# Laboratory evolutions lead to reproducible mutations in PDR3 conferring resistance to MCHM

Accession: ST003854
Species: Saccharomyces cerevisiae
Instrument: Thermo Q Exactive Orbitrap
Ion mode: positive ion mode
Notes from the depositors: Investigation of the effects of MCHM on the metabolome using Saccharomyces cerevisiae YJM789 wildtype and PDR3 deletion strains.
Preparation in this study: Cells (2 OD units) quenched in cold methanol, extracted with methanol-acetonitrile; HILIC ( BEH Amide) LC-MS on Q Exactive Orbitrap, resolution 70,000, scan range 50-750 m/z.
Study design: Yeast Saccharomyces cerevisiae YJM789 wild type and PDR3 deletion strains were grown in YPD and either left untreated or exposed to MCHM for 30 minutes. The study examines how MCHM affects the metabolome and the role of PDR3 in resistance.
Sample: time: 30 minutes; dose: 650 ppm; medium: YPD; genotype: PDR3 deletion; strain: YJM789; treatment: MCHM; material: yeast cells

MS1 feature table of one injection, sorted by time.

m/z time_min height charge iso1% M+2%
377.131 2.18 5.1e5 - - -
744.354 2.18 4.3e5 - - -
297.117 2.18 4.0e5 - - -
395.168 2.18 3.7e5 - - -
436.241 2.18 3.1e5 - - -
403.084 2.18 3.1e5 - - -
250.092 2.18 2.9e5 - - -
434.188 2.18 2.7e5 - - -
600.300 2.18 2.7e5 - - -
249.091 2.18 2.4e5 - - -
186.053 2.18 1.9e5 - - -
61.049 2.18 1.8e5 - - -
364.066 2.18 1.7e5 - - -
462.220 2.18 1.6e5 - - -
202.071 2.18 1.3e5 - - -
68.994 2.18 1.3e5 - - -
372.188 2.19 1.9e6 1 14 -
257.161 2.19 1.2e6 - - -
391.146 2.19 1.1e6 - - -
226.119 2.19 9.9e5 - - -
626.315 2.19 6.7e5 1 31 -
313.661 2.19 6.1e5 - - -
588.263 2.19 6.0e5 1 26 -
507.219 2.19 4.4e5 - - -
295.114 2.19 4.2e5 - - -
432.209 2.19 2.9e5 - - -
364.136 2.19 2.6e5 - - -
526.263 2.20 2.3e6 1 24 -
629.290 2.20 1.9e6 1 28 -
315.148 2.20 1.3e6 - - -
486.231 2.20 1.2e6 1 26 -
429.210 2.20 1.1e6 - - -
319.162 2.20 8.8e5 - - -
427.722 2.20 5.9e5 - - -
650.278 2.20 4.9e5 - - -
729.342 2.20 4.0e5 1 34 -
378.116 2.20 1.9e5 - - -
471.220 2.20 1.5e5 - - -
350.120 2.20 1.1e5 - - -
390.199 2.20 1.0e5 - - -
234.178 2.20 9.6e4 - - -
173.056 2.22 2.4e6 - - -
299.082 2.22 2.1e6 2 23 -
504.262 2.22 1.6e6 2 54 -
378.182 2.22 1.4e6 2 41 -
535.236 2.22 1.3e6 - - -
473.236 2.22 9.5e5 - - -
713.347 2.22 6.5e5 - - -
264.119 2.22 6.4e5 - - -
613.152 2.22 5.5e5 - - -
152.057 2.22 4.4e5 - - -
374.167 2.22 4.4e5 - - -
639.310 2.22 2.8e5 - - -
274.140 2.22 2.7e5 - - -
274.104 2.22 2.7e5 - - -
384.188 2.22 2.5e5 - - -
435.172 2.22 2.3e5 - - -
485.359 2.22 2.0e5 - - -
149.024 2.22 1.3e5 - - -
278.087 2.22 1.2e5 - - -
97.065 2.22 1.1e5 - - -
90.508 2.22 1.0e5 - - -
130.522 2.22 8.9e4 - - -
403.232 2.22 8.6e4 - - -
189.087 2.23 2.1e6 - - -
258.156 2.23 1.9e6 1 11 -
332.157 2.23 1.3e6 - - -
519.205 2.23 1.2e6 1 23 -
336.140 2.23 8.3e5 - - -
339.128 2.23 5.9e5 - - -
456.209 2.23 5.6e5 - - -
594.289 2.23 5.4e5 - - -
348.071 2.23 5.0e5 - - -
501.231 2.23 4.4e5 - - -
335.064 2.23 4.2e5 - - -
210.124 2.23 2.9e5 - - -
296.098 2.23 2.8e5 - - -
454.278 2.23 2.6e5 - - -
227.643 2.23 2.1e5 - - -
612.300 2.23 2.0e5 - - -
329.219 2.23 1.7e5 - - -
558.252 2.24 2.4e6 1 25 -
542.258 2.24 2.1e6 1 18 -
578.261 2.24 1.7e6 - - -
367.136 2.24 1.6e6 - - -
492.194 2.24 1.0e6 - - -
305.146 2.24 7.9e5 - - -
245.161 2.24 6.6e5 - - -
608.778 2.24 6.3e5 2 59 -
697.314 2.24 5.6e5 - - -
272.124 2.24 5.6e5 - - -
142.027 2.24 5.4e5 - - -
618.273 2.24 5.3e5 - - -
345.221 2.24 4.2e5 - - -
279.630 2.24 3.9e5 - - -
260.124 2.24 3.5e5 - - -
484.246 2.24 2.9e5 - - -
602.261 2.24 2.7e5 - - -
129.582 2.24 2.6e5 - - -
296.161 2.24 2.5e5 - - -
490.215 2.24 2.4e5 - - -
256.176 2.24 1.5e5 - - -
306.191 2.24 8.0e4 - - -
402.199 2.26 2.2e6 - - -
388.183 2.26 2.0e6 - - -
532.773 2.26 1.3e6 2 53 -
278.099 2.26 1.2e6 - - -
503.210 2.26 5.7e5 - - -
331.162 2.26 5.6e5 - - -
573.268 2.26 3.9e5 - - -
407.701 2.26 2.7e5 - - -
71.061 2.26 1.1e5 - - -
261.120 2.27 1.6e6 - - -
329.193 2.27 6.5e5 - - -
277.140 2.27 6.5e5 - - -
389.167 2.27 5.0e5 - - -
486.727 2.27 4.8e5 - - -
600.262 2.27 4.4e5 - - -
458.188 2.27 4.2e5 - - -
349.136 2.27 4.1e5 - - -
415.194 2.27 3.9e5 - - -
459.220 2.27 3.5e5 - - -
559.286 2.27 2.9e5 - - -
206.056 2.27 1.7e5 - - -
322.125 2.27 1.6e5 - - -
283.019 2.27 8.6e4 - - -
220.093 2.28 2.2e6 - - -
669.321 2.28 1.3e6 1 32 -
521.221 2.28 1.1e6 - - -
445.205 2.28 9.7e5 - - -
303.130 2.28 9.4e5 - - -
599.279 2.28 9.3e5 - - -
515.222 2.28 6.4e5 - - -
259.129 2.28 5.6e5 - - -
523.215 2.28 3.4e5 - - -
671.300 2.28 3.2e5 - - -
596.229 2.28 2.8e5 - - -
338.058 2.28 2.5e5 - - -
418.193 2.28 2.3e5 - - -
330.060 2.28 1.2e5 - - -
145.097 2.28 9.0e4 - - -
575.286 2.30 1.0e6 - - -
502.245 2.30 8.7e5 1 27 -
454.728 2.30 6.2e5 2 54 -
251.626 2.30 6.0e5 2 20 -
530.258 2.30 3.9e5 - - -
335.156 2.30 3.4e5 - - -
434.152 2.30 3.2e5 - - -
586.280 2.30 3.0e5 - - -
324.060 2.30 2.4e5 - - -
572.267 2.30 2.1e5 - - -
83.072 2.30 2.1e5 - - -
239.149 2.30 2.1e5 - - -
529.226 2.30 1.9e5 - - -
155.107 2.30 8.5e4 - - -
276.181 2.30 8.3e4 - - -
568.273 2.31 2.6e6 1 27 7
348.670 2.31 2.2e6 2 34 -
295.074 2.31 2.2e6 2 20 -
573.252 2.31 1.8e6 - - -
284.640 2.31 1.2e6 - - -
247.104 2.31 8.7e5 - - -
305.110 2.31 7.9e5 - - -
731.853 2.31 7.4e5 2 69 -
517.226 2.31 6.5e5 1 24 -
589.141 2.31 4.5e5 - - -
392.186 2.31 4.3e5 - - -
291.130 2.31 3.9e5 - - -
714.343 2.31 3.5e5 - - -
655.305 2.31 3.0e5 - - -
604.257 2.31 3.0e5 - - -
696.332 2.32 2.4e6 1 32 -
170.066 2.32 1.9e6 - - -
393.144 2.32 1.6e6 - - -
213.582 2.32 1.2e6 2 14 -
404.178 2.32 9.9e5 - - -
136.062 2.32 9.7e5 - - -
287.077 2.32 8.1e5 - - -
194.066 2.32 7.9e5 - - -
715.832 2.32 6.8e5 2 89 -
61.042 2.32 3.4e5 - - -
326.052 2.32 3.1e5 - - -
252.171 2.32 2.3e5 - - -
274.176 2.32 2.0e5 - - -
424.363 2.32 7.6e4 - - -
333.141 2.34 2.2e6 - - -
629.290 2.34 2.2e6 1 26 -
567.284 2.34 1.1e6 2 58 -
211.108 2.34 8.0e5 - - -
288.679 2.34 7.5e5 2 37 -
433.168 2.34 7.5e5 - - -
689.274 2.34 7.4e5 1 29 -
490.178 2.34 5.5e5 - - -
613.294 2.34 4.8e5 - - -
315.148 2.34 3.6e5 - - -
319.150 2.34 2.9e5 - - -
271.632 2.34 2.7e5 - - -
497.733 2.34 2.7e5 - - -
616.258 2.34 2.6e5 - - -
625.295 2.34 2.2e5 - - -
244.166 2.34 1.8e5 - - -
240.153 2.34 1.8e5 - - -
230.630 2.34 1.5e5 - - -
162.076 2.35 2.5e6 1 6 -
687.295 2.35 1.9e6 1 33 -
522.187 2.35 1.2e6 - - -
305.646 2.35 1.0e6 2 26 -
576.351 2.35 9.8e5 1 28 -
226.155 2.35 6.9e5 - - -
419.178 2.35 6.6e5 - - -
387.199 2.35 4.0e5 - - -
448.203 2.35 3.9e5 - - -
686.312 2.35 3.6e5 - - -
533.221 2.35 3.6e5 - - -
632.266 2.35 3.2e5 - - -
367.190 2.35 2.1e5 - - -
186.061 2.35 2.0e5 - - -
681.321 2.35 2.0e5 - - -
284.438 2.35 1.9e5 - - -
230.150 2.35 1.7e5 - - -
620.253 2.36 1.1e6 - - -
238.155 2.36 9.0e5 - - -
560.232 2.36 4.4e5 - - -
412.144 2.36 4.3e5 - - -
83.065 2.36 3.4e5 - - -
602.242 2.36 2.9e5 - - -
277.115 2.36 2.9e5 - - -
252.663 2.36 2.9e5 - - -
376.146 2.36 2.1e5 - - -
400.183 2.36 1.9e5 - - -
83.066 2.36 1.4e5 - - -
142.050 2.36 1.0e5 - - -
303.146 2.38 1.9e6 - - -
640.295 2.38 1.7e6 2 64 -
453.720 2.38 1.5e6 2 51 -
399.193 2.38 1.3e6 2 39 -
652.301 2.38 1.1e6 2 66 -
321.141 2.38 7.4e5 - - -
390.693 2.38 6.9e5 - - -
662.275 2.38 6.5e5 - - -
405.685 2.38 4.7e5 - - -
127.039 2.38 3.9e5 - - -
318.055 2.38 3.9e5 - - -
464.711 2.38 3.1e5 - - -
249.674 2.38 2.9e5 - - -
533.255 2.38 2.4e5 - - -
85.029 2.38 1.7e5 - - -
301.187 2.38 1.2e5 - - -
244.130 2.38 1.1e5 - - -
319.645 2.39 1.3e6 - - -
394.194 2.39 1.3e6 - - -
547.269 2.39 1.2e6 - - -
448.168 2.39 8.0e5 - - -
441.702 2.39 7.1e5 - - -
115.069 2.39 6.5e5 - - -
135.582 2.39 6.3e5 - - -
213.124 2.39 6.1e5 - - -
336.229 2.39 5.9e5 - - -
219.134 2.39 5.1e5 - - -
217.155 2.39 5.1e5 - - -
102.079 2.39 4.7e5 - - -
610.781 2.39 4.2e5 - - -
638.282 2.39 4.1e5 - - -
107.066 2.39 3.9e5 - - -
259.129 2.39 3.6e5 - - -
136.584 2.39 3.5e5 - - -
406.157 2.39 1.7e5 - - -
401.287 2.39 1.7e5 - - -
127.087 2.39 1.7e5 - - -
534.218 2.39 1.4e5 - - -
243.102 2.39 1.4e5 - - -
402.199 2.40 1.7e6 2 42 -
287.077 2.40 1.5e6 - - -
212.140 2.40 1.0e6 - - -
469.715 2.40 1.0e6 2 53 -
197.092 2.40 7.6e5 - - -
558.253 2.40 7.0e5 - - -
235.671 2.40 6.5e5 2 32 -
342.156 2.40 5.1e5 - - -
261.037 2.40 5.0e5 - - -
191.626 2.40 4.1e5 - - -
204.137 2.40 3.0e5 - - -
196.017 2.40 2.4e5 - - -
582.823 2.40 2.0e5 - - -
234.957 2.40 2.0e5 - - -
220.137 2.40 2.0e5 - - -
63.045 2.40 1.0e5 - - -
315.178 2.40 9.7e4 - - -
247.140 2.42 1.7e6 - - -
374.689 2.42 1.2e6 - - -
434.196 2.42 1.1e6 2 41 -
110.522 2.42 1.0e6 - - -
505.731 2.42 8.1e5 2 41 -
168.082 2.42 7.2e5 - - -
152.071 2.42 7.2e5 - - -
201.148 2.42 5.4e5 - - -
243.027 2.42 4.8e5 - - -
225.016 2.42 4.3e5 - - -
243.091 2.42 4.3e5 - - -
229.658 2.42 4.2e5 - - -
373.281 2.42 4.1e5 - - -
242.666 2.42 3.8e5 - - -
267.643 2.42 3.2e5 - - -
173.202 2.42 2.7e5 - - -
227.983 2.42 1.9e5 - - -
195.994 2.42 1.7e5 - - -
180.990 2.42 1.6e5 - - -
447.184 2.43 2.5e6 - - -
170.093 2.43 1.2e6 - - -
279.128 2.43 1.2e6 2 35 -
215.655 2.43 9.1e5 - - -
252.133 2.43 9.1e5 - - -
366.214 2.43 8.7e5 - - -
203.140 2.43 6.8e5 - - -
124.074 2.43 5.4e5 - - -
245.125 2.43 4.4e5 - - -
392.186 2.43 4.3e5 - - -
239.114 2.43 4.3e5 - - -
140.068 2.43 4.3e5 - - -
359.193 2.43 2.9e5 - - -
70.066 2.44 2.5e6 - - -
189.135 2.44 2.1e6 - - -
132.555 2.44 2.1e6 - - -
228.663 2.44 1.9e6 2 25 -
112.041 2.44 1.8e6 - - -
436.691 2.44 1.6e6 - - -
95.084 2.44 1.5e6 - - -
72.081 2.44 1.4e6 - - -
193.132 2.44 1.4e6 - - -
184.619 2.44 8.9e5 - - -
81.521 2.44 7.4e5 - - -
359.266 2.44 7.3e5 - - -
108.589 2.44 7.1e5 - - -
259.140 2.44 6.8e5 - - -
261.650 2.44 6.8e5 - - -
222.650 2.44 5.8e5 - - -
258.661 2.44 5.8e5 - - -
58.066 2.44 5.2e5 - - -
61.042 2.44 4.8e5 - - -
224.624 2.44 4.2e5 - - -
695.378 2.44 3.4e5 - - -
104.031 2.44 2.1e5 - - -
145.170 2.46 2.4e6 - - -
123.075 2.46 2.2e6 - - -
263.174 2.46 2.1e6 - - -
163.595 2.46 2.1e6 - - -
207.640 2.46 2.0e6 2 24 -
301.669 2.46 1.9e6 2 29 -
244.658 2.46 1.7e6 - - -
123.079 2.46 1.6e6 - - -
220.629 2.46 1.6e6 - - -
172.121 2.46 1.3e6 - - -
81.045 2.46 1.2e6 - - -
347.168 2.46 1.2e6 - - -
237.650 2.46 1.2e6 - - -
257.174 2.46 1.0e6 - - -
131.574 2.46 9.6e5 - - -
230.661 2.46 9.5e5 - - -
120.081 2.46 8.8e5 - - -
181.108 2.46 8.6e5 - - -
227.655 2.46 8.5e5 - - -
140.082 2.46 7.0e5 - - -
262.140 2.46 6.0e5 - - -
242.132 2.46 5.4e5 - - -
273.168 2.46 5.3e5 - - -
618.780 2.46 5.1e5 - - -
250.645 2.46 4.5e5 - - -
290.160 2.46 3.8e5 - - -
127.123 2.46 3.2e5 - - -
547.400 2.46 3.1e5 - - -
345.225 2.47 2.4e6 - - -
82.053 2.47 1.3e6 - - -
166.121 2.47 1.3e6 - - -
86.097 2.47 1.2e6 - - -
145.577 2.47 7.9e5 - - -
178.059 2.47 7.2e5 - - -
185.608 2.47 6.7e5 - - -
95.061 2.47 6.0e5 - - -
143.118 2.47 5.9e5 - - -
357.250 2.47 4.9e5 - - -
290.146 2.47 4.5e5 - - -
235.170 2.47 3.6e5 - - -
331.190 2.47 3.0e5 - - -
86.076 2.48 2.3e6 - - -
230.621 2.48 1.9e6 2 26 -
168.077 2.48 1.8e6 - - -
59.049 2.48 1.7e6 - - -
106.087 2.48 1.4e6 - - -
60.056 2.48 1.3e6 - - -
109.076 2.48 1.3e6 - - -
65.560 2.48 1.2e6 - - -
97.069 2.48 1.1e6 - - -
74.024 2.48 1.1e6 - - -
209.127 2.48 1.0e6 - - -
447.198 2.48 9.4e5 - - -
263.635 2.48 6.6e5 - - -
292.198 2.48 4.6e5 - - -
621.309 2.48 3.3e5 - - -
358.185 2.48 2.9e5 - - -
55.055 2.48 2.2e5 - - -
